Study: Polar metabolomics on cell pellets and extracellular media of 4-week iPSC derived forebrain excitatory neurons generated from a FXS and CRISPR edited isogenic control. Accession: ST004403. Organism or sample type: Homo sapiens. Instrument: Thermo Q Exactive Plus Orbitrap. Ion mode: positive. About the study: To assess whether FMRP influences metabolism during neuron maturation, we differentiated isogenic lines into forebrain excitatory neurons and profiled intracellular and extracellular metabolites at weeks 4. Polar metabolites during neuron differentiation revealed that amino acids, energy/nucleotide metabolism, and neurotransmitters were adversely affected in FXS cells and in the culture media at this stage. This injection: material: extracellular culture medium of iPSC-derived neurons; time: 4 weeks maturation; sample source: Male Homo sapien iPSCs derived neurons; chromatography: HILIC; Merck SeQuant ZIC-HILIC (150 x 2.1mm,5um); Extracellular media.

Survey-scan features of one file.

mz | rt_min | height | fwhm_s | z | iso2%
428.275 | 6.00 | 1.8e5 | 29 | - | -
151.087 | 6.00 | 1.7e5 | 31 | - | -
135.092 | 6.00 | 1.2e5 | 29 | - | -
455.185 | 6.00 | 1.2e5 | 20 | - | -
157.061 | 6.00 | 1.1e5 | 20 | - | -
236.059 | 6.00 | 9.8e4 | 10 | - | -
173.071 | 6.00 | 8.8e4 | 7 | - | -
138.091 | 6.00 | 7.8e4 | 19 | - | -
141.102 | 6.03 | 3.3e5 | 55 | - | -
199.087 | 6.03 | 2.3e5 | 17 | - | -
282.048 | 6.03 | 1.9e5 | 13 | - | -
477.162 | 6.03 | 8.9e4 | 11 | - | -
206.129 | 6.03 | 7.5e4 | 17 | - | -
141.085 | 6.03 | 7.1e4 | 26 | - | -
137.090 | 6.03 | 5.5e4 | 16 | - | -
329.064 | 6.05 | 4.6e5 | 53 | - | -
149.023 | 6.05 | 3.0e5 | 51 | - | -
416.373 | 6.05 | 2.2e5 | 27 | - | -
89.071 | 6.05 | 1.6e5 | 40 | - | -
168.138 | 6.05 | 1.3e5 | 36 | - | -
153.066 | 6.05 | 8.9e4 | 21 | - | -
195.088 | 6.05 | 8.7e4 | 19 | - | -
152.071 | 6.05 | 8.6e4 | 26 | - | -
173.092 | 6.05 | 7.3e4 | 17 | - | -
126.078 | 6.05 | 6.9e4 | 16 | - | -
289.053 | 6.05 | 6.0e4 | 6 | - | -
276.082 | 6.07 | 2.9e5 | 30 | - | -
202.180 | 6.07 | 2.7e5 | 38 | - | -
131.082 | 6.07 | 1.8e5 | 44 | - | -
112.076 | 6.07 | 1.6e5 | 33 | - | -
708.511 | 6.07 | 8.9e4 | 20 | - | -
128.144 | 6.07 | 6.7e4 | 13 | - | -
180.044 | 6.07 | 6.2e4 | 16 | - | -
81.070 | 6.07 | 6.2e4 | 13 | - | -
269.211 | 6.07 | 5.7e4 | 13 | - | -
323.062 | 6.07 | 5.1e4 | 7 | - | -
210.197 | 6.10 | 2.7e5 | 46 | - | -
134.071 | 6.10 | 2.3e5 | 47 | - | -
156.138 | 6.10 | 1.0e5 | 26 | - | -
176.066 | 6.10 | 7.6e4 | 10 | - | -
168.069 | 6.10 | 6.4e4 | 14 | - | -
200.128 | 6.10 | 6.3e4 | 11 | - | -
154.123 | 6.10 | 6.3e4 | 11 | - | -
184.108 | 6.12 | 1.2e5 | 31 | - | -
126.128 | 6.12 | 6.4e4 | 17 | - | -
192.113 | 6.12 | 6.2e4 | 10 | - | -
128.954 | 6.15 | 6.7e5 | 14 | - | -
284.197 | 6.15 | 1.6e5 | 27 | - | -
212.033 | 6.15 | 8.1e4 | 10 | - | -
139.018 | 6.17 | 3.9e5 | 44 | - | -
142.098 | 6.17 | 1.8e5 | 38 | - | -
178.098 | 6.17 | 1.5e5 | 40 | - | -
118.123 | 6.17 | 1.1e5 | 24 | - | -
298.064 | 6.17 | 1.1e5 | 24 | - | -
114.128 | 6.17 | 1.1e5 | 26 | - | -
100.087 | 6.17 | 9.8e4 | 20 | - | -
154.061 | 6.17 | 7.1e4 | 26 | - | -
152.057 | 6.19 | 8.3e5 | 10 | - | -
107.061 | 6.19 | 6.2e5 | 46 | - | -
123.041 | 6.19 | 5.7e5 | 37 | - | -
88.113 | 6.19 | 2.0e5 | 33 | - | -
144.928 | 6.19 | 1.9e5 | 14 | - | -
126.055 | 6.19 | 1.8e5 | 40 | - | -
96.045 | 6.19 | 1.8e5 | 40 | - | -
228.232 | 6.19 | 1.3e5 | 26 | - | -
120.056 | 6.19 | 1.0e5 | 30 | - | -
131.061 | 6.19 | 9.4e4 | 24 | - | -
108.081 | 6.19 | 7.6e4 | 26 | - | -
213.160 | 6.19 | 7.6e4 | 16 | - | -
170.081 | 6.19 | 6.6e4 | 21 | - | -
282.120 | 6.22 | 7.0e5 | 16 | 1 | -
187.108 | 6.22 | 1.5e5 | 31 | - | -
109.102 | 6.22 | 1.1e5 | 31 | - | -
172.170 | 6.22 | 8.3e4 | 21 | - | -
84.064 | 6.22 | 8.0e4 | 34 | - | -
267.174 | 6.24 | 4.9e5 | 34 | - | -
184.181 | 6.24 | 3.0e5 | 55 | - | -
146.081 | 6.24 | 2.8e5 | 51 | - | -
241.155 | 6.24 | 1.1e5 | 30 | - | -
198.113 | 6.24 | 9.7e4 | 26 | - | -
221.074 | 6.24 | 9.4e4 | 14 | - | -
124.076 | 6.24 | 8.4e4 | 20 | - | -
174.039 | 6.27 | 5.5e5 | 14 | - | -
81.045 | 6.27 | 5.0e5 | 46 | - | -
154.098 | 6.27 | 4.1e5 | 55 | - | -
89.108 | 6.27 | 3.1e5 | 36 | - | -
172.116 | 6.27 | 3.1e5 | 50 | - | -
179.064 | 6.27 | 2.3e5 | 47 | - | -
202.043 | 6.27 | 2.0e5 | 10 | - | -
185.165 | 6.27 | 1.9e5 | 13 | - | -
177.114 | 6.27 | 1.9e5 | 38 | - | -
191.093 | 6.27 | 1.6e5 | 41 | - | -
98.080 | 6.27 | 1.5e5 | 31 | - | -
159.149 | 6.27 | 1.4e5 | 34 | - | -
150.077 | 6.27 | 1.4e5 | 23 | - | -
158.165 | 6.27 | 1.2e5 | 34 | - | -
160.097 | 6.27 | 1.1e5 | 20 | - | -
158.081 | 6.27 | 1.0e5 | 31 | - | -
391.284 | 6.27 | 1.0e5 | 36 | - | -
610.183 | 6.27 | 1.0e5 | 27 | - | -
228.196 | 6.27 | 9.4e4 | 29 | - | -
252.049 | 6.27 | 8.3e4 | 24 | - | -
163.087 | 6.27 | 8.2e4 | 13 | - | -
209.103 | 6.27 | 7.8e4 | 24 | - | -
192.102 | 6.27 | 7.5e4 | 17 | - | -
245.161 | 6.29 | 4.3e5 | 16 | - | -
370.090 | 6.29 | 1.5e5 | 34 | - | -
155.154 | 6.29 | 1.5e5 | 19 | - | -
185.129 | 6.29 | 8.6e4 | 17 | - | -
130.086 | 6.31 | 4.2e5 | 24 | - | -
221.092 | 6.31 | 3.1e5 | 16 | - | -
143.154 | 6.31 | 1.8e5 | 41 | - | -
130.123 | 6.31 | 1.6e5 | 27 | - | -
193.144 | 6.31 | 1.1e5 | 24 | - | -
197.128 | 6.31 | 8.4e4 | 23 | - | -
72.078 | 6.34 | 6.3e5 | 10 | - | -
72.086 | 6.34 | 4.3e5 | 6 | - | -
301.111 | 6.34 | 2.8e5 | 11 | - | -
418.177 | 6.34 | 1.6e5 | 10 | - | -
140.038 | 6.34 | 1.4e5 | 11 | - | -
189.123 | 6.34 | 1.4e5 | 17 | - | -
196.064 | 6.34 | 1.3e5 | 10 | - | -
190.144 | 6.34 | 1.2e5 | 16 | - | -
87.045 | 6.34 | 1.0e5 | 17 | - | -
167.154 | 6.34 | 9.2e4 | 36 | - | -
146.092 | 6.34 | 8.5e4 | 21 | - | -
339.195 | 6.36 | 7.4e5 | 16 | 1 | -
172.153 | 6.36 | 3.7e5 | 54 | - | -
405.116 | 6.36 | 3.4e5 | 13 | - | -
102.092 | 6.36 | 2.9e5 | 48 | - | -
238.086 | 6.36 | 2.8e5 | 9 | - | -
320.143 | 6.36 | 2.6e5 | 11 | - | -
261.144 | 6.36 | 1.7e5 | 13 | - | -
270.148 | 6.36 | 1.6e5 | 9 | - | -
278.248 | 6.36 | 1.3e5 | 36 | - | -
213.094 | 6.36 | 1.2e5 | 14 | - | -
368.425 | 6.36 | 1.1e5 | 33 | - | -
298.161 | 6.38 | 4.8e5 | 11 | - | -
374.213 | 6.38 | 4.2e5 | 10 | - | -
167.093 | 6.38 | 3.6e5 | 43 | - | -
314.138 | 6.38 | 3.2e5 | 11 | - | -
222.109 | 6.38 | 3.1e5 | 13 | - | -
126.103 | 6.38 | 2.8e5 | 50 | - | -
168.113 | 6.38 | 2.6e5 | 46 | - | -
310.139 | 6.38 | 2.3e5 | 8 | - | -
407.112 | 6.38 | 1.5e5 | 13 | - | -
204.087 | 6.38 | 1.5e5 | 29 | - | -
88.022 | 6.38 | 1.4e5 | 43 | - | -
216.124 | 6.38 | 1.4e5 | 13 | - | -
336.120 | 6.38 | 1.4e5 | 11 | - | -
141.139 | 6.41 | 4.4e5 | 68 | - | -
76.095 | 6.41 | 4.3e5 | 13 | - | -
148.097 | 6.41 | 3.4e5 | 48 | - | -
198.124 | 6.41 | 2.6e5 | 8 | - | -
356.218 | 6.41 | 2.4e5 | 13 | - | -
244.079 | 6.41 | 2.3e5 | 14 | - | -
280.169 | 6.41 | 2.3e5 | 14 | - | -
83.050 | 6.41 | 1.3e5 | 7 | - | -
193.108 | 6.43 | 2.7e5 | 10 | - | -
291.085 | 6.43 | 1.8e5 | 8 | - | -
174.128 | 6.43 | 1.8e5 | 40 | - | -
207.124 | 6.43 | 1.6e5 | 13 | - | -
500.296 | 6.43 | 8.5e4 | 10 | - | -
144.102 | 6.45 | 3.8e5 | 17 | - | -
290.123 | 6.45 | 3.5e5 | 13 | - | -
172.133 | 6.45 | 2.8e5 | 48 | - | -
217.155 | 6.45 | 2.2e5 | 13 | - | -
522.195 | 6.45 | 1.8e5 | 13 | - | -
115.050 | 6.45 | 1.6e5 | 40 | - | -
96.056 | 6.45 | 1.4e5 | 43 | - | -
180.113 | 6.45 | 1.2e5 | 41 | - | -
324.107 | 6.48 | 3.8e5 | 16 | - | -
144.138 | 6.48 | 1.5e5 | 41 | - | -
200.184 | 6.48 | 1.4e5 | 46 | - | -
97.084 | 6.48 | 1.4e5 | 18 | - | -
186.149 | 6.48 | 1.2e5 | 14 | - | -
365.105 | 6.50 | 6.6e5 | 35 | - | -
71.061 | 6.50 | 1.9e5 | 27 | - | -
386.082 | 6.53 | 7.3e5 | 14 | - | -
352.098 | 6.55 | 4.7e5 | 17 | - | -
297.079 | 6.55 | 3.6e5 | 18 | - | -
75.056 | 6.55 | 2.7e5 | 48 | - | -
354.169 | 6.57 | 6.9e5 | 17 | - | -
79.042 | 6.60 | 5.3e5 | 20 | - | -
139.087 | 6.60 | 4.6e5 | 54 | - | -
390.148 | 6.60 | 3.4e5 | 16 | - | -
74.079 | 6.60 | 2.1e5 | 10 | - | -
327.158 | 6.62 | 7.7e5 | 25 | - | -
70.068 | 6.62 | 5.7e5 | 16 | - | -
115.466 | 6.62 | 3.4e5 | 16 | - | -
194.048 | 6.62 | 3.4e5 | 21 | - | -
483.230 | 6.62 | 3.3e5 | 17 | - | -
231.134 | 6.64 | 7.8e5 | 16 | - | -
70.063 | 6.64 | 6.7e5 | 11 | - | -
294.130 | 6.64 | 3.9e5 | 14 | - | -
116.681 | 6.64 | 3.5e5 | 14 | - | -
253.116 | 6.64 | 2.8e5 | 18 | - | -
260.072 | 6.67 | 4.1e5 | 27 | - | -
116.090 | 6.69 | 8.2e5 | 18 | - | -
116.093 | 6.69 | 7.4e5 | 14 | - | -
128.071 | 6.69 | 6.9e5 | 40 | - | -
142.086 | 6.69 | 4.9e5 | 24 | - | -
116.088 | 6.71 | 7.9e5 | 17 | - | -
117.079 | 6.71 | 4.7e5 | 13 | - | -
338.182 | 6.71 | 3.1e5 | 11 | - | -
91.030 | 6.71 | 2.3e5 | 11 | - | -
87.100 | 6.74 | 3.0e5 | 50 | - | -
116.099 | 6.74 | 2.7e5 | 7 | - | -
188.071 | 6.74 | 2.5e5 | 23 | - | -
91.055 | 6.76 | 7.0e5 | 16 | - | -
95.050 | 6.76 | 5.3e5 | 14 | - | -
170.092 | 6.76 | 3.8e5 | 33 | - | -
107.061 | 6.76 | 3.5e5 | 63 | - | -
277.083 | 6.76 | 3.5e5 | 7 | - | -
188.101 | 6.78 | 6.4e5 | 17 | - | -
118.065 | 6.78 | 3.8e5 | 16 | - | -
219.106 | 6.78 | 3.4e5 | 23 | - | -
220.093 | 6.78 | 2.1e5 | 4 | - | -
128.082 | 6.81 | 3.9e5 | 16 | - | -
101.035 | 6.81 | 2.7e5 | 19 | - | -
315.048 | 6.81 | 2.7e5 | 30 | - | -
150.103 | 6.81 | 2.6e5 | 14 | - | -
126.092 | 6.81 | 2.5e5 | 13 | - | -
181.108 | 6.81 | 2.5e5 | 13 | - | -
82.066 | 6.81 | 1.7e5 | 63 | - | -
199.108 | 6.81 | 1.5e5 | 31 | - | -
235.080 | 6.83 | 4.0e5 | 25 | - | -
148.087 | 6.83 | 2.7e5 | 67 | - | -
255.101 | 6.83 | 2.6e5 | 10 | - | -
307.150 | 6.83 | 2.3e5 | 10 | - | -
183.078 | 6.83 | 1.8e5 | 7 | - | -
180.113 | 6.83 | 1.3e5 | 36 | - | -
200.165 | 6.83 | 9.6e4 | 47 | - | -
137.082 | 6.86 | 5.5e5 | 21 | - | -
262.066 | 6.86 | 5.3e5 | 23 | - | -
178.123 | 6.86 | 4.0e5 | 94 | - | -
138.066 | 6.86 | 3.5e5 | 16 | - | -
101.108 | 6.86 | 3.4e5 | 57 | - | -
139.087 | 6.86 | 3.4e5 | 59 | - | -
158.118 | 6.86 | 2.3e5 | 17 | - | -
177.113 | 6.86 | 1.8e5 | 11 | - | -
155.154 | 6.86 | 1.5e5 | 27 | - | -
103.087 | 6.86 | 1.4e5 | 56 | - | -
185.092 | 6.86 | 1.2e5 | 11 | - | -
220.119 | 6.86 | 1.1e5 | 36 | - | -
284.331 | 6.86 | 7.7e4 | 17 | - | -
115.087 | 6.88 | 7.6e5 | 40 | - | -
129.102 | 6.88 | 6.2e5 | 68 | - | -
154.098 | 6.88 | 4.5e5 | 20 | - | -
100.051 | 6.88 | 3.3e5 | 77 | - | -
166.098 | 6.88 | 3.2e5 | 63 | - | -
99.092 | 6.88 | 2.9e5 | 73 | - | -
179.093 | 6.88 | 2.7e5 | 64 | - | -
102.067 | 6.88 | 2.6e5 | 38 | - | -
99.067 | 6.88 | 2.2e5 | 68 | - | -
193.109 | 6.88 | 2.1e5 | 66 | - | -
126.103 | 6.88 | 1.9e5 | 61 | - | -
123.092 | 6.88 | 1.8e5 | 9 | - | -
128.107 | 6.88 | 1.7e5 | 59 | - | -
200.027 | 6.88 | 1.6e5 | 13 | - | -
357.073 | 6.88 | 1.5e5 | 24 | - | -
161.082 | 6.88 | 1.4e5 | 7 | - | -
142.061 | 6.88 | 1.3e5 | 7 | - | -
196.108 | 6.88 | 1.0e5 | 51 | - | -
187.098 | 6.88 | 9.9e4 | 66 | - | -
177.077 | 6.88 | 9.7e4 | 9 | - | -
106.053 | 6.88 | 9.6e4 | 71 | - | -
154.123 | 6.88 | 9.1e4 | 10 | - | -
169.109 | 6.88 | 8.5e4 | 53 | - | -
167.093 | 6.90 | 2.8e5 | 68 | - | -
141.102 | 6.90 | 2.3e5 | 60 | - | -
130.123 | 6.90 | 1.7e5 | 30 | - | -
168.113 | 6.90 | 1.7e5 | 60 | - | -
173.129 | 6.90 | 1.7e5 | 24 | - | -
144.138 | 6.90 | 1.3e5 | 61 | - | -
167.082 | 6.90 | 1.3e5 | 57 | - | -
229.155 | 6.90 | 9.1e4 | 11 | - | -
165.102 | 6.90 | 8.0e4 | 59 | - | -
187.144 | 6.90 | 7.6e4 | 17 | - | -
205.097 | 6.93 | 1.6e5 | 24 | - | -
165.113 | 6.93 | 1.3e5 | 19 | - | -
248.027 | 6.93 | 1.2e5 | 7 | - | -
88.051 | 6.93 | 7.1e4 | 21 | - | -
175.119 | 6.93 | 6.3e4 | 14 | - | -
162.102 | 6.95 | 2.3e5 | 20 | - | -
249.087 | 6.95 | 1.0e5 | 10 | - | -
84.064 | 6.95 | 7.4e4 | 9 | - | -
198.149 | 6.95 | 7.0e4 | 10 | - | -
178.086 | 6.95 | 5.6e4 | 10 | - | -
144.927 | 6.97 | 2.8e5 | 7 | - | -
284.048 | 6.97 | 1.4e5 | 20 | - | -
333.169 | 6.97 | 1.3e5 | 10 | - | -
356.075 | 6.97 | 1.3e5 | 23 | - | -
154.134 | 6.97 | 9.2e4 | 29 | - | -
180.102 | 6.97 | 8.2e4 | 21 | - | -
156.113 | 6.97 | 6.6e4 | 24 | - | -
316.046 | 7.00 | 2.4e5 | 17 | - | -
416.373 | 7.00 | 2.2e5 | 26 | - | -
162.095 | 7.00 | 1.8e5 | 13 | - | -
162.131 | 7.00 | 1.8e5 | 11 | - | -
343.189 | 7.00 | 1.5e5 | 9 | - | -
162.179 | 7.00 | 1.4e5 | 10 | - | -
150.078 | 7.00 | 6.6e4 | 9 | - | -
144.982 | 7.02 | 6.5e5 | 17 | - | -
163.110 | 7.02 | 5.4e5 | 11 | - | -
156.991 | 7.02 | 3.0e5 | 6 | - | -
146.980 | 7.02 | 2.5e5 | 16 | - | -
103.039 | 7.02 | 2.2e5 | 10 | - | -
125.038 | 7.02 | 1.6e5 | 21 | - | -
186.124 | 7.02 | 1.2e5 | 21 | - | -
198.088 | 7.02 | 1.2e5 | 13 | - | -
283.070 | 7.02 | 1.2e5 | 14 | - | -
140.071 | 7.02 | 1.2e5 | 33 | - | -
222.098 | 7.02 | 9.2e4 | 17 | - | -
186.160 | 7.02 | 8.4e4 | 46 | - | -
168.946 | 7.02 | 8.4e4 | 10 | - | -
167.090 | 7.02 | 6.7e4 | 20 | - | -
164.067 | 7.05 | 5.5e5 | 29 | - | -
139.018 | 7.05 | 4.8e5 | 30 | - | -
102.092 | 7.05 | 4.8e5 | 23 | - | -
144.928 | 7.05 | 2.7e5 | 9 | - | -
129.139 | 7.05 | 1.6e5 | 30 | - | -
186.149 | 7.05 | 1.5e5 | 23 | - | -
220.133 | 7.05 | 1.2e5 | 60 | - | -
128.144 | 7.05 | 1.0e5 | 46 | - | -
317.044 | 7.05 | 1.0e5 | 21 | - | -
183.160 | 7.05 | 1.0e5 | 39 | - | -
137.065 | 7.05 | 9.2e4 | 46 | - | -
95.086 | 7.05 | 9.1e4 | 24 | - | -
184.133 | 7.05 | 8.7e4 | 50 | - | -
120.973 | 7.05 | 8.4e4 | 13 | - | -
197.129 | 7.05 | 7.7e4 | 24 | - | -
161.096 | 7.05 | 7.3e4 | 10 | - | -
228.196 | 7.05 | 7.2e4 | 44 | - | -
171.153 | 7.05 | 7.2e4 | 6 | - | -
398.232 | 7.05 | 6.7e4 | 7 | - | -
228.171 | 7.05 | 6.2e4 | 17 | - | -
135.117 | 7.05 | 5.8e4 | 13 | - | -
206.067 | 7.05 | 5.4e4 | 29 | - | -
146.118 | 7.07 | 6.5e5 | 13 | 1 | -
89.108 | 7.07 | 3.0e5 | 23 | - | -
252.144 | 7.07 | 2.0e5 | 100 | - | -
202.108 | 7.07 | 1.2e5 | 47 | - | -
173.082 | 7.07 | 1.0e5 | 54 | - | -
180.044 | 7.07 | 9.7e4 | 20 | - | -
160.097 | 7.07 | 8.9e4 | 73 | - | -
170.081 | 7.07 | 8.8e4 | 41 | - | -
156.150 | 7.07 | 8.5e4 | 20 | - | -
122.007 | 7.07 | 8.1e4 | 14 | - | -
221.074 | 7.07 | 7.4e4 | 11 | - | -
417.376 | 7.07 | 6.4e4 | 11 | - | -
162.118 | 7.09 | 5.9e5 | 13 | - | -
97.992 | 7.09 | 1.3e5 | 30 | - | -
141.077 | 7.09 | 1.3e5 | 60 | - | -
127.123 | 7.09 | 9.4e4 | 64 | - | -
197.103 | 7.09 | 7.9e4 | 44 | - | -
71.061 | 7.09 | 7.5e4 | 37 | - | -
168.066 | 7.09 | 6.9e4 | 46 | - | -
167.118 | 7.09 | 6.8e4 | 16 | - | -
234.918 | 7.09 | 6.1e4 | 7 | - | -
137.984 | 7.09 | 6.0e4 | 10 | - | -
123.041 | 7.12 | 7.8e5 | 29 | 1 | -
144.102 | 7.12 | 2.9e5 | 59 | - | -
162.098 | 7.12 | 1.5e5 | 11 | - | -
536.165 | 7.12 | 7.7e4 | 11 | - | -
135.055 | 7.12 | 6.4e4 | 6 | - | -
97.085 | 7.12 | 6.2e4 | 19 | - | -
286.310 | 7.12 | 5.7e4 | 9 | - | -
99.056 | 7.14 | 7.3e5 | 64 | - | -
137.082 | 7.14 | 5.3e5 | 14 | - | -
116.107 | 7.14 | 3.9e5 | 44 | - | -
173.092 | 7.14 | 2.6e5 | 16 | - | -
141.066 | 7.14 | 2.3e5 | 87 | - | -
326.090 | 7.14 | 2.2e5 | 13 | - | -
161.165 | 7.14 | 1.4e5 | 27 | - | -
339.264 | 7.14 | 1.4e5 | 26 | - | -
139.062 | 7.14 | 9.6e4 | 54 | - | -
175.108 | 7.14 | 8.6e4 | 13 | - | -
198.113 | 7.14 | 8.4e4 | 46 | - | -
155.107 | 7.14 | 7.4e4 | 10 | - | -
87.056 | 7.16 | 2.9e5 | 60 | - | -
188.093 | 7.16 | 1.4e5 | 53 | - | -
96.056 | 7.16 | 1.4e5 | 37 | - | -
189.114 | 7.16 | 1.3e5 | 44 | - | -
115.095 | 7.16 | 8.5e4 | 47 | - | -
126.086 | 7.16 | 8.4e4 | 10 | - | -
165.068 | 7.16 | 7.8e4 | 21 | - | -
137.090 | 7.16 | 7.4e4 | 34 | - | -
269.211 | 7.16 | 5.9e4 | 11 | - | -
115.070 | 7.16 | 5.4e4 | 21 | - | -
153.113 | 7.16 | 5.2e4 | 9 | - | -
188.035 | 7.19 | 2.7e5 | 13 | - | -
149.027 | 7.19 | 2.2e5 | 13 | - | -
181.008 | 7.19 | 1.9e5 | 6 | - | -
210.017 | 7.19 | 1.4e5 | 10 | - | -
105.045 | 7.19 | 1.1e5 | 47 | - | -
147.022 | 7.19 | 1.1e5 | 14 | - | -
195.088 | 7.19 | 8.9e4 | 73 | - | -
247.129 | 7.19 | 8.5e4 | 9 | - | -
151.062 | 7.19 | 5.5e4 | 7 | - | -
